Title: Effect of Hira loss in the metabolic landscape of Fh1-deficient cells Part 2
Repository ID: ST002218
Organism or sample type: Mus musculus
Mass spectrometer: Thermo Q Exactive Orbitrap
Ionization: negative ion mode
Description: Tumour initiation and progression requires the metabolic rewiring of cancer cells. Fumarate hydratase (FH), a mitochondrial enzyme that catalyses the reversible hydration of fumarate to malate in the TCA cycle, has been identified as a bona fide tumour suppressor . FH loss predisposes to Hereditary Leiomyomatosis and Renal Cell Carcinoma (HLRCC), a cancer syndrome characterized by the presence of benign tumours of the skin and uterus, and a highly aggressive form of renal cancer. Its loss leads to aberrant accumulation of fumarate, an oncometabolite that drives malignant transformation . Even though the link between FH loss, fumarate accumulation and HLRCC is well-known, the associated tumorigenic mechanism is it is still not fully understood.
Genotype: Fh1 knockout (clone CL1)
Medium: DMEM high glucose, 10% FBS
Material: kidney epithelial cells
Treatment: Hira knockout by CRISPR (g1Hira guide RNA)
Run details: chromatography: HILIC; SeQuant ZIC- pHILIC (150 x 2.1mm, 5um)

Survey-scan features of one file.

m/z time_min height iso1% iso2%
538.781 18.09 2.3e6 - -
72.970 18.09 1.4e6 - -
363.860 18.09 1.2e6 - -
644.745 18.09 1.2e6 - -
204.913 18.11 3.3e7 2 7
244.906 18.11 2.7e7 2 7
178.934 18.11 1.3e7 - -
366.844 18.11 7.2e6 5 12
432.816 18.11 7.0e6 5 12
95.986 18.11 4.0e6 - -
472.809 18.11 2.4e6 - -
516.799 18.11 1.3e6 - -
326.852 18.13 1.2e7 3 12
448.790 18.13 4.5e6 5 19
554.754 18.13 1.5e6 - -
488.783 18.13 1.5e6 - -
532.773 18.13 1.4e6 - -
260.880 18.15 1.8e7 2 14
182.931 18.15 1.7e7 2 7
138.942 18.15 1.1e7 1 8
382.819 18.15 4.4e6 3 20
200.942 18.15 4.4e6 2 7
304.870 18.15 3.7e6 - -
426.808 18.15 1.3e6 - -
548.747 18.15 1.3e6 - -
156.952 18.15 1.2e6 - -
220.887 18.17 3.3e7 2 14
342.826 18.17 8.1e6 4 21
464.764 18.17 2.9e6 6 28
398.792 18.17 2.5e6 - -
194.908 18.17 2.0e6 - -
404.826 18.17 1.7e6 - -
282.888 18.17 1.7e6 - -
442.782 18.17 1.5e6 - -
116.960 18.19 3.1e7 1 7
160.949 18.19 1.7e7 2 8
139.976 18.19 1.3e7 - -
198.905 18.19 9.1e6 2 15
276.854 18.19 8.7e6 2 20
95.986 18.19 8.0e6 - -
72.970 18.19 4.8e6 - -
320.844 18.19 4.8e6 4 20
358.800 18.19 4.0e6 3 26
480.738 18.19 1.7e6 - -
236.861 18.21 1.4e7 2 19
154.915 18.21 3.2e6 - -
336.818 18.21 2.4e6 - -
420.801 18.21 2.0e6 4 29
292.828 18.21 1.7e6 - -
298.862 18.21 1.3e6 - -
260.906 18.21 1.2e6 - -
101.061 18.23 6.8e6 - -
91.022 18.34 2.4e6 - -
87.045 18.44 1.2e6 - -
93.035 18.55 1.5e6 - -
101.061 18.70 6.7e6 - -
101.061 18.74 6.3e6 - -
91.022 18.76 2.3e6 - -
162.960 18.98 1.5e7 - -
228.932 18.98 1.2e7 - -
101.061 18.98 6.7e6 - -
188.939 18.98 5.6e6 - -
294.904 18.98 5.5e6 - -
334.897 18.98 4.9e6 - -
400.868 18.98 4.0e6 - -
122.968 18.98 3.6e6 - -
166.957 18.98 3.6e6 - -
244.906 18.98 3.3e6 - -
204.913 18.98 3.1e6 - -
310.878 18.98 2.5e6 - -
144.975 18.98 2.3e6 - -
184.968 18.98 2.3e6 - -
268.925 18.98 2.1e6 - -
416.842 18.98 2.0e6 - -
350.870 18.98 1.8e6 - -
93.035 18.98 1.5e6 - -
178.934 18.98 1.5e6 - -
440.861 18.98 1.2e6 - -
116.929 18.98 1.2e6 - -
91.022 19.13 2.3e6 - -
166.054 19.24 1.7e6 - -
101.061 19.28 6.3e6 - -
115.077 19.28 2.3e6 - -
96.970 19.52 1.2e6 - -
101.061 19.54 6.5e6 - -
91.022 19.73 2.3e6 - -
166.054 19.92 1.8e6 - -
91.022 19.96 2.3e6 - -
93.035 19.96 1.5e6 - -
96.970 20.03 1.3e6 - -
101.061 20.18 6.5e6 - -
166.054 20.28 1.9e6 - -
91.022 20.30 2.3e6 - -
101.061 20.58 6.5e6 - -
169.098 20.67 1.8e6 9 -
101.061 21.01 6.5e6 6 -
166.054 21.03 2.3e6 - -
91.022 21.11 2.4e6 - -
101.061 21.26 6.8e6 - -
166.054 21.48 2.5e6 - -
115.077 21.52 2.5e6 - -
166.054 21.54 2.5e6 - -
91.022 21.56 2.4e6 - -
93.035 21.56 1.6e6 - -
166.054 21.65 2.6e6 - -
101.061 21.67 7.0e6 - -
91.022 21.73 2.4e6 - -
101.061 21.84 7.1e6 - -
93.035 21.84 1.6e6 - -
101.061 22.18 7.1e6 6 -
91.022 22.22 2.3e6 - -
166.054 22.29 2.8e6 - -
91.022 22.46 2.4e6 - -
101.061 22.52 7.2e6 6 -
166.054 22.56 2.9e6 - -
101.061 22.95 7.2e6 - -
91.022 23.01 2.3e6 - -
93.035 23.03 1.6e6 - -
101.061 23.27 7.3e6 - -
91.022 23.29 2.4e6 - -
166.054 23.42 3.1e6 - -
93.035 23.44 1.7e6 - -
101.061 23.50 7.3e6 - -
87.045 23.50 1.2e6 - -
101.061 23.55 7.2e6 - -
91.022 23.61 2.2e6 - -
91.022 23.84 2.4e6 - -
91.022 23.95 2.3e6 - -
91.022 23.99 2.4e6 - -
101.061 24.06 7.5e6 - -
91.022 24.31 2.3e6 - -
91.022 24.69 2.5e6 - -
101.061 24.80 7.6e6 - -
166.054 24.82 3.7e6 - -
